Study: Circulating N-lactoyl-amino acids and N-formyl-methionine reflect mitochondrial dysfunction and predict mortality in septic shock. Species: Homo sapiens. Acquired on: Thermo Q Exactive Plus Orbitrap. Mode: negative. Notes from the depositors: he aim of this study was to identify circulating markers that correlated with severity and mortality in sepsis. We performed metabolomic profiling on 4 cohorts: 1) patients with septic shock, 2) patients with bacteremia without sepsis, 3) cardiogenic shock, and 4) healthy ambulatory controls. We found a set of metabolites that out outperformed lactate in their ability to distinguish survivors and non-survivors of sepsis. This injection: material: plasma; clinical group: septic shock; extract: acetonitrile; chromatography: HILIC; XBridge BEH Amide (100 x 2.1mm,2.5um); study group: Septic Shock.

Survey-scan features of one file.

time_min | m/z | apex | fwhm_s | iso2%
14.22 | 297.243 | 5.4e4 | 5 | -
14.22 | 271.228 | 4.5e4 | 5 | -
14.22 | 122.036 | 4.5e4 | 57 | -
14.22 | 299.259 | 3.5e4 | 5 | -
14.22 | 116.934 | 3.0e4 | 21 | -
14.22 | 272.894 | 2.9e4 | 98 | -
14.22 | 499.150 | 2.9e4 | 5 | -
14.24 | 91.030 | 4.6e5 | 9 | -
14.24 | 339.200 | 9.1e4 | 6 | -
14.24 | 281.249 | 8.5e4 | 6 | -
14.24 | 172.950 | 5.3e4 | 31 | -
14.24 | 269.249 | 5.0e4 | 5 | -
14.26 | 119.035 | 6.8e5 | 239 | -
14.26 | 352.213 | 1.7e5 | 5 | -
14.26 | 118.041 | 1.7e5 | 21 | -
14.26 | 220.971 | 1.6e5 | 110 | -
14.26 | 130.041 | 1.2e5 | 9 | -
14.26 | 120.057 | 1.1e5 | 18 | -
14.26 | 144.057 | 7.7e4 | 13 | -
14.26 | 132.057 | 7.4e4 | 16 | -
14.26 | 222.968 | 7.0e4 | 76 | -
14.26 | 116.025 | 6.6e4 | 10 | -
14.26 | 235.121 | 5.8e4 | 6 | -
14.26 | 156.057 | 4.4e4 | 10 | -
14.26 | 181.052 | 4.2e4 | 6 | -
14.26 | 221.155 | 4.1e4 | 6 | -
14.28 | 244.961 | 1.5e5 | 81 | -
14.28 | 117.046 | 4.3e4 | 12 | -
14.28 | 292.192 | 4.1e4 | 5 | -
14.28 | 328.958 | 2.9e4 | 82 | -
14.28 | 284.920 | 2.6e4 | 52 | -
14.31 | 196.903 | 1.2e5 | 238 | -
14.31 | 142.041 | 9.4e4 | 9 | -
14.35 | 74.025 | 7.3e4 | 123 | -
14.37 | 122.025 | 6.3e4 | 5 | -
14.37 | 274.880 | 4.2e4 | 150 | -
14.39 | 227.005 | 6.9e5 | 87 | -
14.39 | 195.906 | 4.1e5 | 243 | -
14.39 | 272.883 | 3.5e5 | 245 | -
14.39 | 304.928 | 1.9e5 | 64 | -
